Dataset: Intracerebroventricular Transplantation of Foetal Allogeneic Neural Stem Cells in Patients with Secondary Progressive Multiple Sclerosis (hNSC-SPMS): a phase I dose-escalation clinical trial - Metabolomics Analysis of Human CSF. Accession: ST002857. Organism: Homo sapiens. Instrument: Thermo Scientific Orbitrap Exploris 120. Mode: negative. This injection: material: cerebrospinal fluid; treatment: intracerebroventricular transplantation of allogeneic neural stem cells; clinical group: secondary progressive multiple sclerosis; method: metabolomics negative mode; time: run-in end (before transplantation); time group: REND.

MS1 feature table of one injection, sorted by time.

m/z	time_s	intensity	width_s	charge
418.3255	177	7.2e4	7	-
511.1084	177	8.5e5	1	1
685.1155	177	8.3e5	4	1
535.1529	177	5.6e5	1	1
538.1273	177	1.8e5	1	-
393.2961	177	9.2e4	5	-
222.1248	177	8.7e4	6	-
225.0077	178	1.2e5	5	-
312.0987	178	1.2e5	4	-
403.3247	178	8.4e4	5	-
291.2000	178	6.1e4	5	-
835.1320	178	6.1e4	3	-
65.0145	178	5.4e5	6	-
167.8367	178	1.6e5	3	-
445.0847	179	4.0e5	2	1
707.0767	179	1.6e5	1	-
709.0736	179	1.3e5	1	-
463.0960	179	1.0e5	2	-
507.0849	179	8.5e4	3	-
526.2034	179	6.4e4	2	-
160.9115	179	6.1e4	3	-
639.1275	179	6.0e4	4	-
721.1283	179	1.0e6	1	1
371.0659	179	9.1e5	2	1
748.1463	179	4.2e5	1	1
391.2621	179	3.6e5	3	-
315.0580	179	1.8e5	1	-
519.1037	179	1.1e5	3	-
599.1311	179	8.5e4	3	-
587.1065	179	8.2e4	4	-
150.0092	179	6.3e4	3	-
149.0096	179	4.6e5	5	-
209.0127	179	2.9e5	2	-
727.1790	179	1.9e5	3	1
103.0037	179	1.3e5	2	-
645.1303	179	9.2e4	5	-
431.0690	179	8.8e4	3	-
387.0973	179	8.7e4	2	-
171.1391	179	8.2e4	5	-
390.0764	179	6.8e4	1	-
190.8847	179	6.5e4	4	-
415.3065	179	1.3e6	2	1
801.1080	179	3.9e5	4	1
68.9958	179	3.5e5	24	-
726.1782	179	2.2e5	4	-
653.1435	179	1.9e5	6	1
94.9808	179	1.6e5	9	-
393.2591	179	1.4e5	3	-
401.2908	179	1.3e5	3	-
956.1208	179	1.1e5	2	1
160.9373	179	9.9e4	3	-
535.4123	179	9.2e4	2	-
774.2046	179	8.9e4	2	-
773.2042	179	8.2e4	4	-
301.0233	179	7.2e4	5	-
225.0317	179	6.3e4	3	-
783.0735	179	6.1e4	2	-
267.2330	180	5.2e5	3	1
953.1227	180	2.0e5	7	1
392.2655	180	1.2e5	2	-
194.9058	180	1.1e5	12	-
340.2032	180	1.0e5	7	-
585.5285	180	9.1e4	3	-
797.1659	180	8.4e4	2	-
158.8710	180	7.5e4	6	-
871.1646	180	6.6e4	3	-
677.4484	180	6.5e4	2	-
168.9894	180	8.5e4	11	-
128.0353	180	7.5e4	2	-
881.0839	180	6.9e4	1	-
825.1959	180	6.8e4	3	-
313.1646	180	6.1e4	4	-
93.0206	180	1.3e5	2	-
357.0139	180	1.1e5	7	-
83.0251	181	1.8e5	1	-
795.1473	181	1.2e5	2	-
765.1755	181	6.8e4	2	-
403.3064	181	5.3e5	1	-
857.0931	181	5.1e5	1	1
860.0916	181	2.7e5	2	1
379.2621	181	2.6e5	1	-
118.9695	181	9.1e4	7	-
797.1448	181	7.9e4	2	-
631.0783	181	7.1e4	2	-
187.0976	181	6.6e4	6	-
603.0859	182	4.8e5	2	-
671.1541	182	8.7e5	2	1
567.0880	182	4.3e5	2	1
437.0249	182	2.5e5	2	-
605.0839	182	1.8e5	2	-
579.0415	182	1.6e5	2	-
248.5817	182	1.6e5	1	-
158.9116	182	9.3e4	2	-
509.0645	182	8.8e5	2	1
539.0933	182	5.6e5	2	1
725.1254	182	3.2e5	1	-
93.0207	182	1.7e5	3	-
599.0781	182	6.8e5	3	1
599.0601	182	4.1e5	2	1
304.9643	182	4.0e5	2	-
727.0743	182	3.1e5	2	1
604.0869	182	2.4e5	2	-
732.1345	182	1.7e5	2	-
655.0686	182	1.5e5	3	-
701.1646	182	1.4e5	2	-
747.1161	182	1.2e5	2	-
599.1148	182	9.5e4	2	-
696.1493	182	8.5e4	2	-
140.9862	182	6.7e4	18	-
136.8632	183	3.0e5	1	-
745.1173	183	2.5e5	2	-
886.1104	183	1.1e5	3	-
80.0016	183	7.2e4	9	-
316.0746	183	9.6e4	2	-
807.0662	183	8.8e4	3	-
789.1447	183	1.0e6	3	1
806.1345	183	1.0e6	2	1
91.0221	183	7.4e5	12	-
821.1163	183	5.2e5	2	1
918.0607	183	1.4e5	2	1
929.1322	183	1.3e5	2	-
654.0887	183	1.2e5	2	-
315.0578	183	8.5e4	1	-
160.9373	183	8.3e4	4	-
242.0599	183	7.2e4	11	-
838.1613	184	2.7e5	2	1
661.1254	184	2.6e5	1	1
180.0336	184	1.7e5	14	-
299.0441	184	1.4e5	6	-
917.0601	184	1.2e5	1	-
893.1006	184	1.2e5	2	1
775.1653	184	9.4e4	2	1
389.0767	184	8.2e4	4	-
312.0987	184	6.1e4	3	-
811.1423	184	1.0e6	2	1
707.0767	184	3.6e5	2	1
750.1267	184	3.2e5	3	1
881.0831	184	1.6e5	2	1
822.1666	184	1.4e5	2	1
759.1710	184	1.4e5	4	1
535.1530	184	1.1e5	2	-
735.0956	184	7.3e4	3	-
669.1206	184	1.1e6	2	1
579.0702	184	3.3e5	3	1
805.0665	184	1.3e5	3	-
749.1340	184	7.9e4	2	-
526.1091	184	6.9e4	2	-
337.2361	184	6.1e4	1	-
795.1471	184	4.9e5	2	1
689.1112	184	1.1e5	2	-
349.0551	184	7.5e4	11	-
432.0326	184	7.3e4	1	-
146.9660	184	6.3e4	10	-
365.0882	184	6.2e4	4	-
371.1382	184	6.2e4	4	-
431.0325	185	1.5e5	2	-
163.0400	185	7.3e4	11	-
93.0206	185	1.3e5	3	-
871.1652	185	8.7e4	5	-
89.0244	185	3.8e5	4	-
315.0820	185	8.6e4	4	-
227.2017	185	7.8e4	6	-
377.2903	185	7.1e4	10	-
255.0878	185	6.3e4	11	-
166.0405	185	5.1e5	11	-
376.2975	185	3.8e5	11	-
522.1372	185	3.2e5	11	-
523.0622	185	2.8e5	1	1
465.3073	185	9.7e4	12	-
535.4028	185	8.9e4	3	-
504.1220	185	6.9e4	2	-
179.0350	185	6.5e4	11	-
291.2000	185	6.4e4	9	-
445.1392	186	4.9e5	2	-
869.1648	186	9.8e4	7	1
372.2940	186	7.5e4	6	-
745.1178	186	1.4e5	2	1
731.0666	186	1.4e6	2	1
857.0932	186	1.4e6	2	1
821.1166	186	5.9e5	2	1
884.1122	186	2.4e5	2	1
242.1762	186	1.7e5	2	-
160.9375	186	1.2e5	12	-
103.0401	186	1.0e5	14	-
781.0942	186	9.2e4	2	1
506.0516	186	7.5e4	3	-
941.0509	186	6.6e4	1	-
71.0139	186	6.2e4	9	-
306.2010	186	6.2e4	5	-
385.1180	186	5.4e5	2	1
149.0096	186	4.0e5	11	-
241.0389	186	1.9e5	1	-
701.5942	186	1.5e5	4	1
421.0950	186	1.1e5	2	-
446.1395	186	1.1e5	2	-
248.5817	186	1.0e5	10	-
242.0561	186	9.6e4	9	-
447.1356	186	9.0e4	2	-
121.0295	186	8.8e4	5	-
171.1027	186	8.2e4	4	-
520.3935	186	7.9e4	11	-
463.0959	186	7.3e4	2	-
357.0139	186	7.1e4	4	-
379.2621	187	1.3e6	1	1
445.0848	187	1.0e6	2	1
224.0280	187	7.6e5	4	1
299.0265	187	6.8e5	2	-
126.9050	187	5.5e5	4	-
534.4095	187	5.1e5	5	1
375.0420	187	2.3e5	2	-
300.0258	187	1.3e5	2	-
449.2945	187	1.3e5	9	-
505.1060	187	1.1e5	1	-
611.3836	187	1.1e5	4	1
505.0515	187	1.1e5	7	-
844.6072	187	8.7e4	4	1
372.0654	187	8.1e4	3	-
481.0614	187	7.9e4	2	-
329.2882	187	7.3e4	10	-
172.9580	187	6.7e4	5	-
179.0562	187	6.1e4	3	-
374.0440	187	3.5e5	2	-
99.9257	187	2.6e5	8	-
225.0619	187	1.8e5	5	-
301.0234	187	7.4e4	3	-
534.3546	187	6.9e4	8	-
449.0610	187	6.3e4	3	-
198.9316	187	6.1e4	4	-
614.1254	187	7.1e5	1	1
551.1299	187	6.1e5	2	1
521.1007	187	2.5e5	2	1
491.3591	187	2.3e5	2	1
389.0401	187	2.1e5	2	-
467.3145	187	1.7e5	1	-
465.0732	187	9.0e4	1	-
767.0428	187	7.8e4	2	-
591.0999	188	4.4e5	1	1
519.1035	188	1.9e5	2	1
799.0689	188	9.2e4	2	-
599.5259	188	8.8e4	2	-
800.0694	188	7.9e4	2	1
421.1484	188	7.8e4	6	-
769.0410	188	7.2e4	1	-
658.0972	188	2.2e5	2	1
871.1433	188	1.1e5	2	-
873.1429	188	9.9e4	2	1
153.8686	188	7.8e4	3	-
526.1088	188	6.5e4	7	-
595.1019	188	8.1e5	2	1
78.9189	188	4.7e5	9	-
93.0206	188	1.3e5	3	-
631.0784	188	8.1e5	2	1
337.2361	188	7.6e5	2	1
275.0544	188	6.3e5	9	1
729.6254	188	5.5e5	2	1
136.8917	188	5.4e5	6	-
533.4552	188	5.0e5	2	1
495.3179	188	4.2e5	2	1
161.9136	188	2.7e5	4	-
635.0720	188	1.7e5	2	1
561.4377	188	1.6e5	2	-
301.2385	188	1.2e5	2	-
721.1280	188	1.0e5	2	1
807.6032	188	9.9e4	2	1
613.5596	188	9.5e4	4	-
291.2096	188	9.0e4	2	-
783.0737	188	8.4e4	2	1
897.8136	188	7.1e4	1	1
340.2103	188	6.9e4	2	-
276.0538	188	6.5e4	3	-
159.0663	188	6.3e4	8	-
511.4732	189	7.3e5	1	1
417.3406	189	6.7e5	5	1
65.0145	189	5.8e5	2	-
341.1740	189	4.6e5	9	1
313.1916	189	2.9e5	2	1
323.2205	189	1.4e5	2	-
717.3566	189	1.4e5	2	1
789.5919	189	1.1e5	2	-
485.2712	189	9.5e4	5	-
171.8316	189	8.7e4	2	-
663.5061	189	6.9e4	2	-
424.0740	189	6.6e4	10	-
537.3836	189	6.5e4	10	-
169.8336	189	1.8e5	3	-
395.1507	189	1.6e5	2	-
791.3749	189	1.6e5	1	1
83.0251	189	1.0e5	1	-
917.0598	189	1.0e5	2	-
881.0829	189	1.0e5	2	1
734.0958	189	1.2e6	2	1
789.0356	189	5.6e5	2	-
790.0360	189	4.6e5	2	1
927.3402	189	2.7e5	2	1
311.2956	189	2.5e5	3	1
731.1209	189	1.0e6	2	1
717.1053	189	2.4e5	2	1
583.1376	189	8.1e4	6	-
227.0149	189	6.7e4	2	-
279.1636	190	7.9e4	14	-
242.1761	190	1.8e5	2	-
157.1234	190	1.4e5	2	-
129.0557	190	1.0e5	14	-
954.1239	190	9.7e4	3	1
893.1561	191	8.0e5	3	1
391.3149	191	5.2e5	11	-
581.1404	191	3.0e5	3	1
224.8035	191	6.3e4	8	-
445.0848	191	1.2e6	4	1
929.1328	191	7.2e5	3	1
221.1215	191	6.2e5	12	1
365.2185	191	6.1e5	6	-
598.1307	191	4.7e5	3	1
371.0659	191	3.1e5	3	-
956.1512	191	1.5e5	3	-
957.1517	191	1.4e5	2	1
755.6410	191	1.0e5	2	1
521.3338	191	7.1e4	2	-
517.1522	191	6.3e4	2	-
803.1062	191	2.0e5	4	-
597.0993	191	1.3e5	2	-
393.2961	191	1.1e5	9	-
617.4822	191	9.9e4	6	-
149.0608	191	9.1e4	5	-
367.2156	191	7.1e4	4	-
126.9050	191	5.4e5	2	-
611.5442	191	4.3e5	2	1
781.0946	191	3.1e5	2	1
377.2365	191	2.4e5	2	-
363.2518	191	2.2e5	2	-
596.1023	191	1.6e5	2	-
618.4847	191	6.6e4	4	-
745.1183	192	4.2e5	2	1
655.0685	192	1.8e5	2	1
366.2222	192	9.2e4	5	-
809.1143	192	8.7e4	2	1
339.2068	192	6.5e4	2	-
535.4027	192	7.8e4	4	-
373.0452	192	8.1e5	4	-
631.0784	192	8.0e5	2	1
305.1974	192	4.5e5	11	1
343.1710	192	1.7e5	11	-
201.9575	192	9.2e4	7	-
113.9890	192	7.6e4	10	-
655.1229	192	4.6e5	2	1
858.0935	192	3.5e5	1	-
857.0931	192	3.5e5	2	-
217.8539	192	1.6e5	10	-
884.1113	192	9.6e4	1	1
392.3174	192	7.8e4	10	-
130.9573	192	7.4e4	9	-
641.1068	192	7.1e4	1	-
240.0810	192	6.8e4	10	-
859.0909	193	3.6e5	2	1
821.1162	193	2.1e5	2	1
686.1158	193	1.3e5	2	-
158.8709	193	9.1e4	11	-
126.9359	193	8.2e4	13	-
214.8593	193	7.5e4	7	-
119.9329	193	6.4e4	10	-
375.0421	193	1.7e5	5	-
871.1443	193	1.1e5	3	1
118.9695	193	9.7e4	6	-
137.8918	193	7.9e4	10	-
142.0203	193	6.7e4	7	-
93.0206	193	1.4e5	4	-
241.0724	193	7.0e4	4	-
80.0016	193	6.1e4	8	-
136.8917	194	8.3e5	10	-
135.8948	194	2.7e5	5	-
685.1154	194	2.4e5	2	-
536.3809	194	1.5e5	13	-
425.1853	194	1.2e5	6	-
583.2563	194	1.1e5	1	-
669.2985	194	9.4e4	20	-
587.3394	194	6.0e5	3	1
614.3582	194	1.2e5	1	-
172.9579	194	9.9e4	2	-
641.5727	194	7.6e4	3	-
198.9316	194	6.7e4	4	-
613.5413	194	3.4e5	2	1
677.5498	194	3.0e5	3	1
443.2420	194	2.9e5	3	-
639.5572	194	2.5e5	2	1
569.3289	194	1.1e5	4	-
477.2891	194	8.5e4	2	-
661.1416	194	6.2e4	2	-
844.6070	194	6.1e4	7	-
457.2264	194	1.2e6	1	1
731.0666	194	8.8e5	2	1
400.3068	194	5.8e5	2	1
377.0038	194	5.8e5	2	1
730.0692	194	5.5e5	2	-
657.1384	194	3.3e5	4	1
509.0644	194	3.2e5	2	1
567.0883	194	2.3e5	2	1
717.1050	194	1.7e5	2	-
725.1255	194	1.2e5	1	-
701.1644	194	1.2e5	2	1
746.1391	194	1.0e5	1	-
